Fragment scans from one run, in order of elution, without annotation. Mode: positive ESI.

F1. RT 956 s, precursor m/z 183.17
59.99:18 114.08:9 119.09:35 142.12:100 155.14:13 173.54:9 183.19:8

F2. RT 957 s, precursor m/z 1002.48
115.68:5 125.56:5 127.77:6 134.64:7 142.97:8 145.04:6 146.85:8 146.86:10 173.54:8 173.55:7 193.73:7 199.20:7 239.69:7 408.03:8 475.24:8 583.83:17 701.15:9 707.54:9 833.12:10 866.37:24 867.37:100 869.11:9

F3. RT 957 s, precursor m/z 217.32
53.42:3 57.75:3 67.52:3 69.64:3 74.14:3 81.03:32 81.08:3 91.07:4 91.81:3 139.28:3 162.46:4 173.54:16 174.98:3 183.21:5 201.04:4 205.81:3 206.27:4 217.32:100 217.37:4

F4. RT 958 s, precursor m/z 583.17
173.54:4 281.57:39 282.56:100 283.56:20 299.60:41 300.61:8 538.07:77 539.07:44

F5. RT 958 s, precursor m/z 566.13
91.07:8 159.12:7 173.54:8 227.18:18 281.57:25 282.56:77 282.58:28 283.56:88 284.57:9 299.60:27 300.61:29 301.61:3 309.63:23 310.62:70 310.64:30 311.62:100 312.63:10 327.66:20 328.67:29 329.67:4 363.28:3

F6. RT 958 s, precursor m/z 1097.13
173.54:32 560.07:55 561.08:100 562.08:39 721.12:3

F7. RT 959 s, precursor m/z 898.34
94.81:6 104.40:5 107.92:6 126.58:7 173.55:81 181.14:8 190.14:9 199.82:10 262.88:10 298.17:10 325.02:9 394.02:11 451.75:10 524.31:12 583.83:35 584.83:19 609.89:11 734.06:11 840.33:63 841.33:100

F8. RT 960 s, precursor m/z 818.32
173.54:36 353.62:12 354.62:12 579.86:4 580.86:12 581.86:3 592.08:38 593.09:100 594.09:36 597.46:3

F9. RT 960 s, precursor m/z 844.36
127.49:6 128.28:7 138.38:6 146.85:9 159.68:5 163.78:5 173.54:11 176.16:6 178.91:8 204.02:7 251.00:8 253.43:6 261.84:7 353.61:11 379.66:14 382.48:8 420.22:7 513.59:7 586.79:8 618.12:47 619.13:100 620.13:53

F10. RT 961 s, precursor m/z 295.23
79.59:6 81.72:6 81.80:6 84.07:6 88.91:6 91.07:100 93.22:6 95.45:6 97.11:7 101.73:6 114.23:5 122.65:6 146.84:6 146.85:9 146.86:6 149.52:6 152.85:5 159.12:34 173.54:13 229.23:5 252.40:6 289.48:5

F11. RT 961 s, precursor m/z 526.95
87.13:3 89.15:83 90.15:3 133.22:72 134.22:6 173.54:12 177.29:19 221.36:4 239.39:5 283.46:5 327.53:100 328.53:23 509.91:6 526.95:14

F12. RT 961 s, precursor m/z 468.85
89.15:77 133.22:59 173.54:3 177.29:17 195.32:5 239.39:12 283.46:100 284.46:12 451.81:8 468.85:5

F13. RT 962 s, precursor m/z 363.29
68.66:4 75.87:3 87.55:3 89.15:15 91.07:100 103.69:4 133.22:7 159.12:41 173.54:19 195.32:19 227.18:24 228.39:3 274.31:3 289.10:3 289.83:3 312.94:3

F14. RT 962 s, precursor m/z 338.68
60.14:57 60.66:43 62.60:38 64.54:54 96.50:41 121.12:39 146.85:46 146.85:60 147.04:42 155.30:70 160.14:43 173.55:83 284.58:100 289.08:44 296.59:59 336.13:43

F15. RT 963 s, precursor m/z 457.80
74.12:2 84.47:2 85.41:2 86.67:2 89.15:3 93.25:2 101.49:2 104.14:2 113.01:2 141.20:2 146.51:2 173.54:11 178.04:2 209.66:2 308.60:7 457.73:4 457.77:6 457.80:100

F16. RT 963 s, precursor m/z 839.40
93.37:5 93.37:6 95.18:4 173.54:8 227.18:4 239.47:4 265.52:5 271.25:8 301.51:3 309.59:5 313.58:49 314.59:18 329.35:7 339.63:38 340.63:14 465.71:4 539.82:8 540.83:4 565.87:5 578.09:28 579.10:27 583.83:100

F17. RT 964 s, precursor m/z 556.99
81.03:13 87.13:4 89.15:100 90.15:4 91.07:12 130.22:4 133.22:79 159.12:16 173.53:4 173.55:11 177.29:31 217.14:33 221.36:6 227.18:35 283.46:6 327.53:9 353.25:8 371.57:5 371.60:97 372.60:19 539.95:9 556.99:22

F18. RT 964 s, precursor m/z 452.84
89.15:57 130.21:6 133.22:49 151.25:4 155.22:4 163.29:3 173.54:21 177.29:8 195.32:3 197.39:4 239.39:100 240.39:7 435.80:7

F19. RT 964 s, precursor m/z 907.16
167.22:3 173.54:21 225.27:5 239.33:6 299.36:6 355.42:8 356.42:4 357.42:6 359.38:6 360.38:6 361.38:4 429.51:8 430.52:7 431.52:6 583.83:9 584.84:19 585.83:4 840.33:4 841.33:100 842.33:37

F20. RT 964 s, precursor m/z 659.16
87.13:10 89.15:100 104.68:5 119.64:6 133.22:98 146.83:5 146.84:8 146.85:9 146.86:7 173.55:7 177.29:28 210.57:5 239.65:5 351.06:5 371.59:5 415.67:7 459.74:96 460.74:23 462.80:6 492.22:6 642.11:6 659.16:54

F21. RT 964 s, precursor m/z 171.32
55.11:17 57.13:7 63.04:8 70.01:4 72.12:67 81.97:4 83.17:18 89.16:64 100.21:23 103.65:4 107.15:5 111.05:4 130.29:30 151.94:5 153.29:5 171.32:100

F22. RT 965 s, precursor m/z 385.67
93.09:6 103.21:5 127.81:6 146.85:7 146.86:7 173.54:12 235.84:6 262.38:6 299.77:6 324.65:12 329.02:6 340.57:6 382.48:6 385.60:12 385.64:9 385.67:100

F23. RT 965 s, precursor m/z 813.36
95.18:5 109.21:3 173.54:5 239.47:8 313.58:100 314.59:29 465.71:5 539.82:15 540.83:7 552.05:39 553.05:28

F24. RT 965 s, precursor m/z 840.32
93.37:2 93.48:2 93.48:2 173.54:6 239.47:2 271.25:5 301.51:4 313.58:19 314.59:14 315.59:2 329.35:8 339.63:13 340.63:12 539.82:3 540.83:4 566.87:2 578.09:9 579.10:19 580.10:5 583.83:48 584.84:25 840.33:100

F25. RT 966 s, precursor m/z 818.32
146.85:3 146.86:3 173.54:5 292.83:3 324.20:3 353.62:11 354.62:9 355.49:4 435.63:3 579.86:6 580.86:12 581.86:4 592.08:51 593.09:100 594.09:51 726.94:3 811.92:3

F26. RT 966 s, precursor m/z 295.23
61.92:4 64.24:4 65.04:5 82.60:4 86.28:4 91.07:100 101.33:4 125.69:4 159.12:37 173.54:4 173.55:11 186.79:4 227.18:5

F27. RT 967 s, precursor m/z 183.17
57.00:4 57.30:3 59.99:26 64.54:3 73.01:4 98.07:4 101.06:30 114.08:33 119.09:100 129.09:4 141.13:5 142.10:6 142.12:93 142.26:4 146.85:7 146.86:4 146.87:3 155.14:8 157.73:3 173.54:6 175.07:4 176.28:3

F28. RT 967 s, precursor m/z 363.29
89.15:11 91.07:100 133.22:6 159.12:42 173.54:9 173.55:18 195.32:8 227.18:24

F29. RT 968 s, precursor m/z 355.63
71.13:5 72.81:4 75.29:4 79.52:4 81.03:4 83.03:14 84.07:4 86.10:5 91.07:12 94.81:4 131.43:4 148.03:4 159.12:7 162.07:4 173.54:7 173.55:29 176.38:4 324.65:5 355.56:5 355.60:8 355.63:100 355.76:8

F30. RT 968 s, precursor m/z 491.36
77.44:5 83.03:24 86.49:6 91.07:37 102.34:7 106.21:7 159.12:20 173.54:100 173.55:33 173.57:6 219.14:36 227.18:45 227.54:7 355.25:9 378.40:6 456.72:6

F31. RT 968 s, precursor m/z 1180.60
146.85:10 173.54:16 186.63:8 239.44:8 252.05:9 386.32:8 402.97:8 419.00:9 433.76:8 476.56:8 503.17:8 583.83:13 584.83:9 603.95:10 762.27:8 816.53:8 840.33:18 841.33:100 897.10:9 909.39:18 931.39:20 1028.65:9

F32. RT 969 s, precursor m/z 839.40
93.37:5 93.37:6 95.18:4 173.55:4 227.18:10 265.52:3 271.25:7 301.51:5 309.59:5 313.58:48 314.59:17 329.35:9 339.63:37 340.63:14 431.34:3 539.82:6 540.83:4 565.87:4 566.87:3 578.09:27 579.10:28 583.83:100

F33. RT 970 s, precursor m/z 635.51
91.07:21 159.12:32 173.54:4 173.55:9 227.18:100 228.18:3 295.23:6 363.29:24 431.34:11

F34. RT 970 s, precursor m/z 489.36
70.16:4 70.85:5 81.03:47 91.07:76 106.04:4 107.16:4 146.85:5 149.08:4 159.12:61 173.53:5 173.55:18 173.56:4 217.14:94 227.18:100 295.23:6 353.25:13

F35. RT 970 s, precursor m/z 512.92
89.15:76 90.15:4 130.22:8 133.22:79 134.22:6 173.54:15 177.29:21 221.36:4 239.39:6 283.46:11 327.53:100 328.53:19 495.88:7 512.92:14

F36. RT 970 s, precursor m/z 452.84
89.15:49 133.22:36 151.25:6 173.54:3 173.55:11 177.29:6 195.32:4 197.39:4 239.39:100 240.39:6 435.80:5

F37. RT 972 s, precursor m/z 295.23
59.11:4 65.04:5 65.39:3 91.07:100 159.12:41 173.54:6 173.55:12 227.18:7 235.37:3 295.44:3

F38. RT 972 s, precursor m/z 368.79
173.54:2 324.65:36 368.79:100

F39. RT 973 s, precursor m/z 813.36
95.18:4 109.21:3 173.54:6 239.47:7 313.58:100 314.59:29 465.71:5 539.82:13 540.83:7 552.05:37 553.06:29

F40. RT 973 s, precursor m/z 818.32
173.54:4 313.58:3 353.62:20 354.62:6 579.86:13 580.86:7 592.08:100 593.09:81 818.32:38

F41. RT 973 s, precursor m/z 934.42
173.54:24 583.83:11 584.84:9 609.87:5 610.88:4 866.37:43 867.37:100

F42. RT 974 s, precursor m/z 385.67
66.88:4 81.73:4 84.79:4 87.13:4 91.07:7 116.51:4 130.12:7 146.85:5 173.54:8 173.55:8 179.54:4 234.04:4 237.06:4 262.33:4 300.78:4 324.65:100 325.65:9 385.56:5 385.64:5 385.64:6 385.67:92 385.76:20

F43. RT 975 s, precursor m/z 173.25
51.22:4 51.83:4 53.28:5 54.06:4 57.11:4 62.03:5 62.48:5 67.42:5 73.92:5 80.30:5 88.97:5 91.07:19 100.21:14 128.27:11 132.67:5 146.83:5 146.85:6 173.25:100 173.27:13 173.54:9

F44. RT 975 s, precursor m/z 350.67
67.71:6 71.16:10 73.89:6 88.83:6 89.15:79 91.07:10 94.40:7 97.53:6 122.82:6 130.22:13 133.22:10 151.20:7 151.25:100 152.25:10 173.54:52 191.83:6 192.34:6 200.78:7 210.39:11 220.88:7 265.07:7 333.63:8

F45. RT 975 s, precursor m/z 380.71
71.16:5 87.69:4 89.15:53 91.07:5 92.63:4 107.18:4 108.07:6 130.21:5 133.22:26 151.25:6 173.54:14 177.29:8 192.99:4 195.32:100 196.32:9 206.66:3 211.52:3 263.60:4 277.98:3 339.49:4 363.67:8 380.38:3

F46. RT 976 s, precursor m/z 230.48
57.56:8 58.12:100 58.36:9 59.13:17 61.73:8 72.76:8 77.50:8 80.25:9 102.58:9 106.94:8 134.28:8 134.84:10 153.92:7 173.54:36 175.51:8 179.40:8 195.22:9 212.75:8 224.20:9

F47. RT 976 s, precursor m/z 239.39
59.50:6 63.04:9 71.37:6 89.15:100 93.06:7 107.77:6 129.95:6 130.12:8 133.22:36 146.84:6 146.85:10 146.86:8 158.71:7 169.31:7 173.54:12 187.85:6 211.94:7 220.41:6 239.39:7

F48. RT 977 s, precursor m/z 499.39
91.07:57 159.12:52 227.18:100 228.18:5 295.23:4 363.29:6

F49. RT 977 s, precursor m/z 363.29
89.15:4 91.07:100 133.22:3 159.12:45 195.32:5 227.18:22

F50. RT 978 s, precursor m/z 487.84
72.12:2 89.15:2 104.86:2 124.54:3 160.97:3 173.54:25 173.55:5 196.28:2 209.50:3 283.51:3 327.58:10 338.64:3 487.81:4 487.84:100

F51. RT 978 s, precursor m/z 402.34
63.04:25 65.32:3 70.91:4 72.97:4 75.20:3 77.92:3 81.03:7 87.84:3 91.07:28 101.50:3 130.12:90 159.12:12 173.54:24 174.72:3 198.17:16 199.15:4 227.18:5 266.23:24 283.54:100 375.95:4 402.62:3 402.69:13

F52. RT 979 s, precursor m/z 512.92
89.15:100 90.15:10 107.78:9 124.98:9 126.76:9 130.22:11 133.22:84 134.22:16 158.99:9 173.54:60 173.55:45 177.29:25 178.29:11 222.59:9 283.46:16 327.53:62 328.53:50 329.53:13 370.36:9 391.08:9 496.88:12 497.86:11

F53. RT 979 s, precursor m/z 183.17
57.00:3 59.99:20 73.01:3 114.08:22 119.09:48 132.11:8 140.13:4 142.12:100 143.13:4 155.14:18 173.54:8 183.17:4 183.19:10

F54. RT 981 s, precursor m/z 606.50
89.15:7 91.07:28 97.68:6 101.79:4 117.21:5 130.12:58 133.22:6 145.76:5 159.12:24 173.33:6 173.54:27 173.55:35 198.17:17 227.18:50 228.18:7 250.22:4 266.23:100 395.82:5 402.34:16 440.95:5 452.72:4 495.65:5

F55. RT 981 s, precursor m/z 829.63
91.07:10 152.67:6 159.12:21 159.39:7 166.25:8 168.09:6 173.54:100 178.19:7 191.67:7 217.14:34 227.18:62 253.93:7 308.17:9 337.67:9 353.25:22 363.14:7 363.29:8 421.30:31 489.35:12 500.42:9 737.99:8 801.89:9

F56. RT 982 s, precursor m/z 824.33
91.71:3 93.02:3 96.32:2 101.58:2 112.17:2 143.66:3 153.38:4 156.38:3 167.61:3 173.54:22 193.54:4 215.47:3 234.78:4 248.70:4 308.68:4 425.84:4 487.62:12 599.86:12 600.86:8 712.09:32 713.10:21 824.33:100

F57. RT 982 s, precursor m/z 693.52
81.03:16 91.07:37 100.17:5 119.50:6 159.12:39 173.54:21 202.55:5 217.14:90 227.18:100 234.41:6 264.59:7 267.11:5 353.25:46 363.29:15 421.30:33

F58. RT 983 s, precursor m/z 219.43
57.13:4 58.66:2 65.89:2 70.13:2 70.77:2 83.03:21 88.16:7 89.17:4 89.46:2 91.07:8 98.38:2 106.19:4 107.20:3 116.99:2 120.70:2 138.12:4 138.78:2 170.81:2 173.54:9 201.40:12 219.39:4 219.43:100

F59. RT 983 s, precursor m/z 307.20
63.04:31 86.08:4 91.07:31 130.12:100 173.54:4 198.17:9

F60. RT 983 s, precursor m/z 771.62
91.07:9 159.12:23 173.54:21 227.18:100 228.18:3 295.23:6 363.29:26 431.34:25 499.40:5

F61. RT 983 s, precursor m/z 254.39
55.55:5 55.67:5 57.96:5 64.51:4 70.30:4 78.02:4 79.99:5 84.66:5 85.08:5 88.70:6 89.29:5 114.41:5 114.46:5 119.38:5 122.33:5 173.55:17 198.28:100 204.66:6 221.57:6 246.20:5 254.40:51

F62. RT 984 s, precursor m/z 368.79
324.65:25 368.79:100

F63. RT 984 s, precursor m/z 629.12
77.10:8 89.15:100 133.22:81 146.85:9 146.85:10 173.54:14 177.29:18 177.76:6 221.36:8 255.48:7 331.09:7 357.50:9 407.98:6 415.67:94 416.67:18 458.43:6 465.10:6 583.57:6 588.13:88 589.14:68 629.00:12 629.12:42

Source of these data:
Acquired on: Orbitrap ID-X
Study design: Interlaboratory comparison of LC-MS analysis of marine dissolved organic matter and algal extracts. Samples include algal extracts (A), a mixture (M), and dilutions/mixtures thereof, with blanks and QC mixes measured in triplicate in positive mode.
Run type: blank
Method: Orbitrap ID-X, positive mode, MS2
Study: DOM Interlab-LCMS 2021 - lab13
